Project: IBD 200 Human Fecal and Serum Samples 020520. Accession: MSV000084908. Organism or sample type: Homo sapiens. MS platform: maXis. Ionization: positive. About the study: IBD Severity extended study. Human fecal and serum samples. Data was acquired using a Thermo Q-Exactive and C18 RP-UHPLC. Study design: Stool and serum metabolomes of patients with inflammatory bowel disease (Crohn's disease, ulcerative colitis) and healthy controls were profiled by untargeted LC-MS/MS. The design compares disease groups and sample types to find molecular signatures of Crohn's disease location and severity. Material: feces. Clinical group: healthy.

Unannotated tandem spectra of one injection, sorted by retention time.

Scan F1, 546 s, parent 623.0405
intense (>33%) | 477.990 540.005 623.035
moderate (8-33%) | 289.943 331.957 351.959 393.971 413.980 415.977 455.988 475.995 541.010 558.021
faint (<8%) | 457.986

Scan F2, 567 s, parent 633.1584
intense (>33%) | 158.964 181.083 184.893 195.099 209.078 226.952 251.128 294.864 355.066 631.477
moderate (8-33%) | 150.065 231.128 239.093 311.156

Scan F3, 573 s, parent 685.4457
intense (>33%) | 123.042 237.110 381.191 683.333
moderate (8-33%) | 121.063 137.054 209.078 299.118 302.142 323.147 369.188 380.175 423.462 425.034

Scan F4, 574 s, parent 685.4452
intense (>33%) | 685.437
moderate (8-33%) | 181.085
faint (<8%) | 99.045 121.063 123.041 137.055 163.069 193.086 195.097 197.077 216.922 238.111 311.142 323.148

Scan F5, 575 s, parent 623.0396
intense (>33%) | 540.004 623.031
moderate (8-33%) | 393.969 413.976 455.991 475.991 477.985 558.014
faint (<8%) | 158.964 197.080 289.942 415.970 457.979 541.029

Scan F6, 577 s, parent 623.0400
intense (>33%) | 477.991 540.005 558.016 623.034
moderate (8-33%) | 123.042 331.951 393.970 413.977 455.991 457.978 475.992 541.011
faint (<8%) | 351.960 415.976

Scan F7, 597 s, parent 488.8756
intense (>33%) | 158.965 209.076 216.923 226.948 265.107 271.114 284.808 486.403 487.246 487.365
moderate (8-33%) | 195.097 197.078 242.851 311.142

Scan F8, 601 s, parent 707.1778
intense (>33%) | 707.169
moderate (8-33%) | 200.953 226.950
faint (<8%) | 137.058 181.088 193.086 205.042 209.078 216.929 251.121 283.111 301.007 381.191 409.224

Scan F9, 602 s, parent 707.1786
intense (>33%) | 707.169
moderate (8-33%) | 200.951 226.950 295.151 336.924
faint (<8%) | 103.011 123.041 137.056 158.965 216.922 253.096 283.113 309.120 357.163

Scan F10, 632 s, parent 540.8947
intense (>33%) | 200.951
moderate (8-33%) | 123.040 181.082 218.922 237.107 268.126 336.926 538.271 539.284
faint (<8%) | 90.973 158.964 226.948 297.131 409.213

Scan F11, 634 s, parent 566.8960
intense (>33%) | 226.951
moderate (8-33%) | 158.963 362.929 565.270 565.336
faint (<8%) | 137.056 181.085 193.084 209.078 227.955 237.109 285.132 564.279 564.384

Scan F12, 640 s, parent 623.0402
intense (>33%) | 540.005
moderate (8-33%) | 123.041 137.056 158.964 209.083 216.923 226.951 251.126 271.113 393.967 415.974 477.984 541.005 558.013

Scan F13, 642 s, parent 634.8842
intense (>33%) | 226.951
moderate (8-33%) | 158.964 331.192 335.186 362.925 430.912 631.528 632.518 633.311
faint (<8%) | 181.079 211.097 430.843 632.448 633.149

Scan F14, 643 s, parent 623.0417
intense (>33%) | 477.990 540.004
moderate (8-33%) | 123.043 158.963 200.953 216.925 226.950 331.959 393.974 415.976 455.987 475.984 478.987 558.017

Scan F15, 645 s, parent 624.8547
intense (>33%) | 622.030
moderate (8-33%) | 540.007 623.031
faint (<8%) | 158.962 179.063 200.952 209.075 216.923 226.952 265.102 393.970 415.970 477.988 558.017

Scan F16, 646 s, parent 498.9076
intense (>33%) | 158.963 226.952
moderate (8-33%) | 90.976 123.041 237.112 293.134 496.259 497.264
faint (<8%) | 137.056 251.124 253.104 295.152 362.925 367.170

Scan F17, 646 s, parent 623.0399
intense (>33%) | 226.952 540.010 558.017 623.034
moderate (8-33%) | 177.089 179.071 193.087 200.951 216.924 295.149 352.901 455.986 475.992 477.995

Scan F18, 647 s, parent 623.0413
intense (>33%) | 540.007 623.033
moderate (8-33%) | 64.978 158.964 200.950 209.078 216.924 218.924 223.091 226.952 337.155 352.896 477.989 558.020

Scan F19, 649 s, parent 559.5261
intense (>33%) | 559.518
moderate (8-33%) | 90.977 158.962 200.950 209.078 216.922 226.951 293.139 557.441 557.492
faint (<8%) | 137.059 184.889 251.089 325.165

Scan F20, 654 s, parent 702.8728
intense (>33%) | 226.950 362.924
moderate (8-33%) | 90.978 137.057 181.083 193.077 200.950 237.111 253.102 294.941 295.152 325.129 325.153 430.919

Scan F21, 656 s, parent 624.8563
intense (>33%) | 622.029
moderate (8-33%) | 226.950 623.031
faint (<8%) | 200.953 216.923 218.921 223.096 237.106 251.126 295.152 475.993 477.987 540.006 558.021

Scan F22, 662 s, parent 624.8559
intense (>33%) | 622.030
moderate (8-33%) | 226.951 540.006 623.033
faint (<8%) | 137.058 158.965 193.085 197.078 200.953 211.092 216.923 218.922 393.970 558.009

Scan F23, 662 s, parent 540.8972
intense (>33%) | 200.951
moderate (8-33%) | 123.042 179.104 237.109 256.264 283.279 311.299
faint (<8%) | 90.977 165.053 226.949 282.285 295.149 311.143 336.925

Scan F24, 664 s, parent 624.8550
intense (>33%) | 622.027
moderate (8-33%) | 226.951 540.009 623.030
faint (<8%) | 90.977 123.041 158.965 200.957 216.922 237.108 393.968 477.988 541.005 558.021

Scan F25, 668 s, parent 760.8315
intense (>33%) | 226.951
moderate (8-33%) | 158.963 200.950 216.920 218.918 352.903 354.892 362.924 420.884 430.916
faint (<8%) | 123.041 197.076 267.124 298.972

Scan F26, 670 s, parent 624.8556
intense (>33%) | 622.029
moderate (8-33%) | 226.950 540.006 623.032
faint (<8%) | 90.974 158.965 200.952 216.924 237.109 295.151 323.146 393.974 475.992 477.995

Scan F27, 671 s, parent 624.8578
intense (>33%) | 622.029
moderate (8-33%) | 216.922 226.950 540.006 623.031
faint (<8%) | 123.040 158.964 179.067 195.100 200.952 352.896 393.968 477.987 558.019

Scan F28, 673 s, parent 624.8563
intense (>33%) | 622.029
moderate (8-33%) | 226.953 540.003 623.033
faint (<8%) | 90.977 123.043 158.963 200.951 216.922 237.116 253.104 331.948 477.988 558.021

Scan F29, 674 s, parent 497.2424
intense (>33%) | 90.977 158.963 226.951
moderate (8-33%) | 123.041 135.078 165.055 177.088 181.082 237.110 253.139 318.787 336.803 495.224 495.254

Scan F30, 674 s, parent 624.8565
intense (>33%) | 622.028
moderate (8-33%) | 158.963 216.923 226.949 540.011 623.031
faint (<8%) | 90.977 200.955 393.977 413.972 455.997 475.990 558.020 621.971

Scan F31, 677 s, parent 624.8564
intense (>33%) | 622.030
moderate (8-33%) | 216.921 226.951 540.005 623.034
faint (<8%) | 90.976 123.039 137.055 197.081 200.952 235.125 289.944 477.986 558.015

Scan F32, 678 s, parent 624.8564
intense (>33%) | 622.028
moderate (8-33%) | 226.952 540.006 623.032
faint (<8%) | 90.977 123.041 158.963 200.950 216.922 237.111 251.133 475.998 477.992 558.017

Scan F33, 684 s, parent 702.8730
intense (>33%) | 226.951
moderate (8-33%) | 90.977 158.966 294.942 362.927 430.915 671.383
faint (<8%) | 123.040 197.075 200.952 672.384 699.604 700.365 700.545

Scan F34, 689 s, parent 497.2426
intense (>33%) | 90.977 158.963 226.952
moderate (8-33%) | 121.060 123.040 137.056 139.073 179.071 193.081 197.080 209.085 223.096 235.128 237.117

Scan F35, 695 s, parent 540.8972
intense (>33%) | 200.952
moderate (8-33%) | 121.064 123.040 158.963 191.063 197.083 211.094 226.957 235.134 249.109 251.123 253.110 256.264 323.155

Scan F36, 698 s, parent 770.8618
intense (>33%) | 226.952 362.925
moderate (8-33%) | 158.963 237.107 430.912
faint (<8%) | 181.086 195.100 200.953 211.096 216.920 294.942 336.932 378.921 411.252

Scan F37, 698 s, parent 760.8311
intense (>33%) | 226.951
moderate (8-33%) | 137.057 158.966 200.953 209.078 216.923 237.108 352.898 362.925 420.885 430.916
faint (<8%) | 123.040 381.187 488.875

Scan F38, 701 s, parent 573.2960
intense (>33%) | 571.505
moderate (8-33%) | 90.976 123.041 137.059 158.963 200.952 216.922 226.950 253.139 269.130 369.180 437.191 571.279
faint (<8%) | 124.048

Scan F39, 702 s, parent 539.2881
intense (>33%) | 200.951
moderate (8-33%) | 64.977 123.040 137.058 209.081 223.096 235.132 237.111 251.128 282.283 293.134 295.155 409.218 537.257

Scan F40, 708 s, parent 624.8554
intense (>33%) | 622.031
moderate (8-33%) | 226.950 540.006 623.033
faint (<8%) | 123.041 137.054 158.965 193.084 200.950 216.921 218.920 285.010 475.996 477.991

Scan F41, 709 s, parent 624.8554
intense (>33%) | 622.030
moderate (8-33%) | 158.964 216.922 226.952 540.017 623.028
faint (<8%) | 90.975 137.058 181.084 209.076 218.921 251.130 393.964 477.989

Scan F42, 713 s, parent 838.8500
intense (>33%) | 226.953 362.927 430.915
moderate (8-33%) | 158.962 216.922 294.935 498.902 566.885
faint (<8%) | 103.014 253.104 378.909 431.919 465.211 634.898

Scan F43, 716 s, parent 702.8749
intense (>33%) | 226.951
moderate (8-33%) | 158.962 294.938 362.926 430.914
faint (<8%) | 90.976 123.040 183.063 364.179 369.155 545.498 699.589 700.613 701.348

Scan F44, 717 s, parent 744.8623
intense (>33%) | 200.950 226.952 336.926
moderate (8-33%) | 83.060 123.040 137.057 158.965 179.065 181.086 216.925 237.109 327.132 404.917 741.676

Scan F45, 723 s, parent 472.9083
intense (>33%) | 200.951
moderate (8-33%) | 123.043 137.057 181.082 209.079
faint (<8%) | 90.977 158.966 237.113 267.123 277.072 305.140 311.149 471.217 471.331

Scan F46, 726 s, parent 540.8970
intense (>33%) | 200.951
moderate (8-33%) | 90.975 123.040 158.965 179.068 181.084 193.084 195.098 203.027 209.078 237.108 256.263 257.267 336.928

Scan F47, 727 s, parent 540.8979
intense (>33%) | 200.952
moderate (8-33%) | 64.978 90.977 179.102 237.107 256.265
faint (<8%) | 83.060 181.080 203.103 205.050 223.093 267.117 539.257 539.302

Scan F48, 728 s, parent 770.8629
intense (>33%) | 226.951
moderate (8-33%) | 90.978 200.950 353.194 362.926 430.912
faint (<8%) | 123.041 158.962 193.084 223.096 294.941 310.168 336.926 767.703

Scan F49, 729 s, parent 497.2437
intense (>33%) | 90.977 158.964 226.952
moderate (8-33%) | 83.060 123.041 181.086 237.109 295.150
faint (<8%) | 121.059 179.068 209.077 267.115 336.799 367.165

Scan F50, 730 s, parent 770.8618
intense (>33%) | 226.951 362.927
moderate (8-33%) | 123.041 158.964 200.953 218.920 267.121 430.917
faint (<8%) | 221.118 294.937 295.153 297.000 363.927 767.730

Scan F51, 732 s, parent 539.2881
intense (>33%) | 200.953
moderate (8-33%) | 90.975 158.960 165.052 179.069 181.084 221.111 235.096 237.111 256.266 279.117 309.165 311.297 537.257

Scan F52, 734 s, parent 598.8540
intense (>33%) | 200.952 226.953
moderate (8-33%) | 123.042 179.067 181.083 221.114 253.103 258.910 309.168 326.898 336.926 394.882 597.281 597.321

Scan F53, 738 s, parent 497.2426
intense (>33%) | 90.977 158.964 226.951
moderate (8-33%) | 123.041 165.052 237.110
faint (<8%) | 83.061 132.984 137.058 162.996 177.090 249.111 267.120 497.250

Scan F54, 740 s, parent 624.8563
intense (>33%) | 622.029
moderate (8-33%) | 200.955 226.952 540.006 623.029
faint (<8%) | 123.043 158.964 216.924 249.108 323.150 477.984 541.008 558.024 621.361

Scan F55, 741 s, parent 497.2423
intense (>33%) | 90.976 158.964 226.952
moderate (8-33%) | 83.061 123.042 209.077 223.093 251.123 253.102 408.792
faint (<8%) | 191.065 222.116 336.807 349.163

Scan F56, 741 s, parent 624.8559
intense (>33%) | 622.029
moderate (8-33%) | 216.922 226.950 540.012 623.038
faint (<8%) | 90.977 137.057 158.963 200.952 211.094 217.079 237.112 475.995 558.024

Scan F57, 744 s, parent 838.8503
intense (>33%) | 226.952 362.929 430.913
moderate (8-33%) | 294.941 498.905 566.887
faint (<8%) | 123.044 158.965 253.104 295.117 298.976 363.923 381.184 419.225

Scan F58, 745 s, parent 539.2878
intense (>33%) | 200.952
moderate (8-33%) | 64.977 123.041 137.057 181.086 193.088 235.130 237.111 256.265 295.149
faint (<8%) | 195.095 196.104 203.030 293.134

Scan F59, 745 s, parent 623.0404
intense (>33%) | 226.951 352.898 623.033
moderate (8-33%) | 164.082 181.083 193.083 198.953 200.954 216.923 218.918 295.158 420.882 621.294 621.431

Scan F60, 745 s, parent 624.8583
intense (>33%) | 622.028
moderate (8-33%) | 226.953 540.006 623.031
faint (<8%) | 90.976 148.986 158.963 200.953 216.922 218.918 295.151 475.995 477.994 558.019
